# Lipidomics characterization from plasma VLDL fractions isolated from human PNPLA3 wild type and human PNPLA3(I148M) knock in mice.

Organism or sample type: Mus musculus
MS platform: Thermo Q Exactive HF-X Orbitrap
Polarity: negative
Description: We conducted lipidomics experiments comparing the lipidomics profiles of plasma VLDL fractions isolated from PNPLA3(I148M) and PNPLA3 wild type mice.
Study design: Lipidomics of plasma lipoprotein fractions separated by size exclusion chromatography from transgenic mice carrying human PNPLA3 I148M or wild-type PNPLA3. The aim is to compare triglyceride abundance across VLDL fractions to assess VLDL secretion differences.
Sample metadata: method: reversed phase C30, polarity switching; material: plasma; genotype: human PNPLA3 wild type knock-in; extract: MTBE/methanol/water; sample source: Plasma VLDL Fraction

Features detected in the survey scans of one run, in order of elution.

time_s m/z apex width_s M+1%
540 343.1242 6.8e4 5 -
541 376.0681 8.4e4 12 -
541 514.9212 6.8e4 10 -
543 230.0414 6.7e4 27 -
545 640.8100 8.5e4 16 -
545 472.9358 7.3e4 7 -
546 378.9188 2.0e5 38 -
547 500.9063 8.8e4 12 -
547 256.9554 7.1e4 10 -
548 242.1765 8.1e4 24 -
548 330.1119 7.9e4 15 -
548 658.8205 7.5e4 17 -
548 250.1603 7.6e4 13 -
548 763.5392 6.6e4 5 -
548 231.0485 6.6e4 7 -
549 249.9637 7.7e4 11 -
550 367.1354 7.5e4 31 -
552 253.1448 6.9e4 12 -
553 249.0142 6.8e4 7 -
554 522.9102 8.0e4 19 -
555 562.8746 1.9e5 23 -
556 325.1845 9.1e4 48 -
564 814.6017 8.2e4 18 -
565 236.9298 1.0e5 21 -
567 247.7951 9.6e4 52 -
567 250.1601 9.5e4 52 -
567 280.0899 7.4e4 11 -
568 248.7301 9.9e4 33 -
569 640.8097 8.2e4 8 -
570 224.9059 1.3e5 45 -
571 330.1118 7.4e4 10 -
573 624.8589 7.7e4 38 -
573 249.9634 6.9e4 9 -
577 579.3911 1.4e5 6 -
577 311.1692 8.8e4 90 -
577 343.1241 7.5e4 8 -
578 212.9790 9.5e4 214 -
578 249.9640 8.7e4 18 -
578 590.8979 7.3e4 9 -
579 243.0605 9.9e4 45 -
579 550.9452 8.2e4 43 -
580 262.9897 9.6e4 28 -
580 249.1192 8.4e4 10 -
580 500.9066 6.8e4 10 -
581 536.8643 8.4e4 22 -
583 248.8289 1.2e5 25 -
583 735.5832 7.2e4 12 -
586 249.0096 1.8e5 9 -
588 224.9061 1.4e5 13 -
589 747.6177 1.0e5 14 -
589 353.9548 8.3e4 10 -
589 330.1119 7.5e4 12 -
589 640.8103 7.4e4 18 -
589 230.0415 7.0e4 37 -
591 249.0020 3.0e5 8 -
591 278.1111 6.7e4 7 -
592 224.9029 1.2e5 5 -
592 299.0979 8.6e4 60 -
592 346.9973 6.6e4 10 -
593 249.9638 6.8e4 5 -
594 236.9297 1.3e5 19 -
595 372.1275 8.1e4 10 -
595 472.9361 7.5e4 58 -
598 262.9896 1.1e5 29 -
598 658.8202 6.6e4 15 -
599 314.9094 2.4e5 4 -
599 233.9309 2.2e5 7 -
599 207.9309 2.1e5 5 -
599 562.8744 2.0e5 4 -
599 227.0281 9.0e4 12 -
600 248.9493 2.5e5 18 -
600 224.9053 1.4e5 7 -
600 369.8786 6.8e4 13 -
601 249.0019 2.3e5 22 -
601 325.1844 9.3e4 10 -
602 726.6457 9.3e4 29 -
603 466.9445 7.5e4 28 -
606 346.9976 8.0e4 4 -
609 582.8818 6.7e4 11 -
609 384.9486 6.7e4 11 -
610 267.0679 8.7e4 46 -
611 339.9046 9.2e4 82 -
611 484.9550 9.1e4 61 -
611 536.8639 8.0e4 20 -
612 229.0508 9.1e4 9 -
612 248.8266 8.7e4 5 -
612 304.9144 8.0e4 9 -
613 769.5724 1.2e5 42 -
613 250.1600 9.9e4 39 -
613 247.7948 7.2e4 11 -
614 702.5880 1.7e5 28 -
614 249.1200 8.3e4 16 -
616 249.0099 1.4e5 13 -
616 848.5464 1.2e5 4 -
616 500.9064 8.9e4 48 -
617 701.5854 3.2e5 34 -
617 312.9112 2.7e5 11 -
617 350.8675 2.4e5 6 -
617 562.8740 1.9e5 4 -
617 747.6170 7.1e4 11 -
617 325.1844 6.8e4 27 -
620 719.5359 1.1e5 11 65
620 610.8430 7.3e4 29 -
621 224.9053 1.3e5 45 -
621 403.0933 8.1e4 28 -
621 294.9540 7.2e4 31 -
621 640.8105 6.8e4 12 -
622 249.9638 7.5e4 8 -
623 446.9063 1.3e5 17 -
624 248.9374 2.0e5 22 -
626 838.9485 7.9e4 15 -
626 369.1032 7.1e4 21 -
627 248.8293 1.0e5 29 -
627 822.5307 7.4e4 8 -
627 824.5465 2.8e5 10 -
628 249.0019 3.1e5 94 -
628 249.2139 1.0e5 11 -
628 219.0984 7.2e4 30 -
630 249.9637 9.8e4 9 -
630 825.5493 9.7e4 16 -
630 576.8819 6.8e4 17 -
631 582.8815 7.6e4 14 -
632 346.9974 9.6e4 22 -
632 208.0725 8.0e4 27 -
633 242.1765 1.0e5 84 -
633 747.6177 9.9e4 68 -
633 735.5826 7.5e4 6 -
634 248.9378 1.4e5 11 -
634 262.9896 9.2e4 18 -
634 550.9454 7.8e4 10 -
635 248.7299 1.1e5 12 -
635 317.0962 8.1e4 7 -
635 357.0645 7.4e4 11 -
635 466.9450 7.2e4 5 -
635 590.8983 6.8e4 10 -
635 642.8070 7.9e4 24 -
636 898.5619 2.4e5 9 62
636 236.9298 1.2e5 39 -
636 552.9427 1.1e5 9 -
636 248.8301 1.1e5 8 -
638 350.8675 2.7e5 5 -
638 250.9805 1.0e5 208 -
639 610.8427 9.9e4 19 -
640 230.0414 6.6e4 57 -
641 248.9064 3.1e5 7 -
641 208.0726 7.9e4 13 -
642 249.9638 9.8e4 16 -
642 294.9540 7.7e4 12 -
642 287.0697 7.2e4 5 -
645 838.9481 6.7e4 8 -
647 310.9312 1.9e5 85 -
647 652.8285 9.0e4 30 -
648 726.6463 1.1e5 11 -
649 514.8937 1.0e5 55 -
649 735.5824 8.0e4 28 -
649 814.6017 7.1e4 6 -
650 249.2139 7.6e4 11 -
650 403.0932 1.0e5 41 -
650 472.9359 7.4e4 5 -
651 248.9495 2.7e5 40 -
653 248.7297 1.1e5 13 -
655 243.0604 7.3e4 45 -
656 249.0099 1.3e5 7 -
656 249.9639 1.1e5 17 -
657 652.4565 1.0e5 18 -
658 314.9093 1.1e5 10 -
658 249.0144 9.8e4 9 -
658 247.7949 9.4e4 21 -
658 287.0694 9.4e4 8 -
658 249.0233 1.6e5 26 -
658 236.9295 1.1e5 11 -
659 248.8278 1.2e5 65 -
659 317.0966 7.5e4 13 -
660 250.1601 1.0e5 13 -
660 642.8072 1.0e5 46 -
661 248.9492 2.1e5 21 -
661 311.1692 7.6e4 19 -
661 384.9484 7.5e4 75 -
662 325.1844 7.6e4 19 -
663 774.5300 2.4e5 11 45
663 552.9429 6.6e4 5 -
664 249.9636 1.2e5 8 -
665 249.1206 7.7e4 19 -
665 212.9106 2.1e5 9 -
665 235.9193 7.4e4 9 -
665 212.9648 7.0e4 15 -
667 881.5202 2.0e5 8 62
667 452.9233 1.1e5 89 -
667 219.0984 7.9e4 56 -
668 756.9451 7.4e4 7 -
669 257.9395 1.3e5 143 -
671 316.9483 2.1e5 11 -
671 362.9416 6.7e4 12 -
673 466.9450 6.9e4 5 -
673 230.0415 6.6e4 5 -
674 838.9486 1.2e5 29 -
674 443.1515 1.0e5 18 -
674 472.9363 7.7e4 21 -
675 249.0093 1.6e5 9 -
675 249.9639 1.2e5 14 -
